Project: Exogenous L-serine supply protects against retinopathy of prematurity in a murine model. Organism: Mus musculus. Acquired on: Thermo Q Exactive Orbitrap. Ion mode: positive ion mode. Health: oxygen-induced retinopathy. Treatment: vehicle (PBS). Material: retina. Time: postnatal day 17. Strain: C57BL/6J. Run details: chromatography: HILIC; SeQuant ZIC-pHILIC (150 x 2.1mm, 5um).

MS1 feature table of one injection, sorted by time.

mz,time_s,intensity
596.7852,1321,2.9e4
144.8953,1323,2.3e5
80.9542,1323,2.1e5
240.8853,1323,1.0e5
328.8647,1323,9.8e4
534.7589,1323,8.4e4
160.8643,1323,8.4e4
600.7306,1323,6.1e4
202.9206,1323,5.0e4
558.8294,1323,4.6e4
78.9432,1323,3.6e4
562.7746,1323,3.5e4
250.8184,1323,3.0e4
268.8923,1323,2.8e4
84.7469,1323,2.4e4
375.2128,1323,2.4e4
502.8369,1325,7.6e4
496.8292,1325,6.9e4
586.8198,1325,3.9e4
624.7492,1325,3.8e4
252.9272,1325,3.3e4
552.8092,1325,3.2e4
640.7228,1325,3.0e4
520.7837,1325,2.8e4
354.8939,1325,2.7e4
706.6948,1325,2.4e4
462.8188,1326,2.8e5
318.8988,1326,2.7e5
478.7927,1326,2.6e5
428.7950,1326,2.4e5
308.8550,1326,2.3e5
418.8549,1326,1.9e5
312.8907,1326,1.8e5
296.9170,1326,1.8e5
446.8447,1326,1.6e5
434.8290,1326,1.4e5
402.8810,1326,1.3e5
502.8111,1326,1.3e5
518.7856,1326,1.3e5
314.9013,1326,1.1e5
440.8369,1326,1.1e5
584.7569,1326,9.1e4
480.8554,1326,8.7e4
568.7827,1326,7.6e4
486.8372,1326,7.6e4
424.8629,1326,7.3e4
518.8109,1326,5.9e4
228.9088,1326,5.4e4
542.8551,1326,5.3e4
524.8191,1326,5.2e4
268.9011,1326,5.2e4
352.8447,1326,4.8e4
486.8631,1326,4.8e4
564.8375,1326,4.7e4
380.8991,1326,4.7e4
580.8116,1326,4.3e4
664.7932,1326,4.1e4
496.7644,1326,4.0e4
550.7328,1326,3.5e4
244.8827,1326,3.4e4
464.8817,1326,3.4e4
690.7203,1326,3.2e4
686.7751,1326,3.2e4
268.8689,1326,3.1e4
648.8191,1326,2.9e4
608.7757,1326,2.9e4
556.7668,1326,2.6e4
578.7489,1326,2.5e4
350.8466,1327,2.7e5
330.8753,1327,1.7e5
346.8493,1327,1.1e5
456.8106,1327,1.0e5
229.0493,1327,7.7e4
436.8394,1327,5.7e4
472.7846,1327,5.2e4
105.9537,1327,5.0e4
452.8136,1327,4.4e4
540.7927,1327,4.3e4
359.2390,1327,4.2e4
534.7849,1327,3.2e4
546.8010,1327,3.0e4
162.9283,1327,3.0e4
420.8657,1327,2.9e4
226.9096,1327,2.9e4
574.8032,1327,2.8e4
624.7751,1327,2.5e4
464.8169,1327,2.5e4
680.7670,1327,2.5e4
670.8018,1327,2.4e4
144.9580,1328,2.0e5
602.7932,1328,3.2e4
284.8661,1328,2.4e4
128.9794,1330,2.1e5
78.3663,1330,2.5e4
218.8945,1331,3.6e4
144.8945,1332,1.3e5
160.9381,1332,1.0e5
444.7688,1332,9.8e4
616.7045,1332,3.3e4
324.8289,1333,1.3e5
162.9047,1333,5.7e4
260.8566,1333,3.5e4
406.7745,1333,3.4e4
298.8123,1336,2.0e5
300.8105,1336,5.6e4
232.8407,1336,2.6e4
94.9130,1336,2.5e4
247.0421,1337,4.7e4
354.7785,1337,3.3e4
231.0683,1337,2.7e4
191.0758,1340,8.3e4
207.0497,1341,7.4e4
169.0942,1342,7.8e4
223.0235,1342,2.9e4
263.0159,1342,2.7e4
185.0679,1344,3.5e4
155.1265,1345,1.5e5
84.9117,1345,1.3e5
90.0949,1345,9.2e4
137.1031,1345,8.8e4
103.9553,1345,5.9e4
129.1020,1347,4.2e4
191.1018,1347,4.2e4
86.9090,1348,5.5e4
175.1610,1353,8.4e4
185.0821,1353,2.5e4
114.1026,1353,2.4e4
130.0972,1356,2.3e5
158.0920,1356,2.1e5
213.0740,1356,2.0e5
116.0706,1356,1.3e5
235.0559,1356,2.6e4
197.1001,1357,5.8e4
219.1078,1357,3.8e4
157.1079,1357,2.4e4
184.1233,1359,1.9e5
175.0771,1359,1.1e5
175.1615,1359,7.0e4
122.0843,1359,2.6e4
176.1155,1360,1.8e5
184.1296,1360,5.0e4
167.1032,1360,4.8e4
105.9537,1360,3.2e4
87.0444,1360,2.8e4
223.0822,1361,6.8e4
138.1050,1361,6.2e4
189.1339,1371,1.5e5
105.9536,1378,3.0e4
103.9554,1382,6.7e4
87.0921,1383,1.1e5
99.0920,1383,3.0e4
128.0705,1385,5.5e4
105.9536,1389,3.6e4
190.1624,1392,6.3e4
103.9554,1397,6.4e4
127.0977,1400,9.1e4
123.5942,1403,1.1e5
298.1863,1404,2.5e4
98.0967,1406,4.3e4
247.1775,1406,2.8e4
284.1361,1408,3.6e4
136.1025,1408,3.0e4
229.1539,1408,2.9e4
260.1960,1418,5.6e4
234.8687,1426,3.3e4
103.9554,1430,6.9e4
103.9555,1450,7.0e4
144.1017,1457,9.6e4
178.9024,1464,2.6e4
218.8948,1471,3.7e4
105.9536,1471,3.2e4
103.9554,1473,6.8e4
103.9554,1497,7.3e4
103.9555,1522,6.9e4
103.9554,1533,7.0e4
103.9554,1542,5.9e4
103.9554,1556,6.2e4
103.9554,1563,6.6e4
103.9554,1573,6.0e4
105.9537,1576,3.0e4
103.9555,1594,6.5e4
103.9555,1603,5.9e4
103.9555,1614,6.0e4
103.9555,1633,6.1e4
103.9555,1642,5.4e4
103.9554,1650,6.0e4
103.9554,1662,5.4e4
103.9555,1676,5.8e4
103.9554,1689,5.2e4
103.9554,1700,5.2e4
103.9555,1726,4.7e4
103.9554,1749,4.8e4
103.9554,1760,5.0e4
103.9555,1767,4.8e4
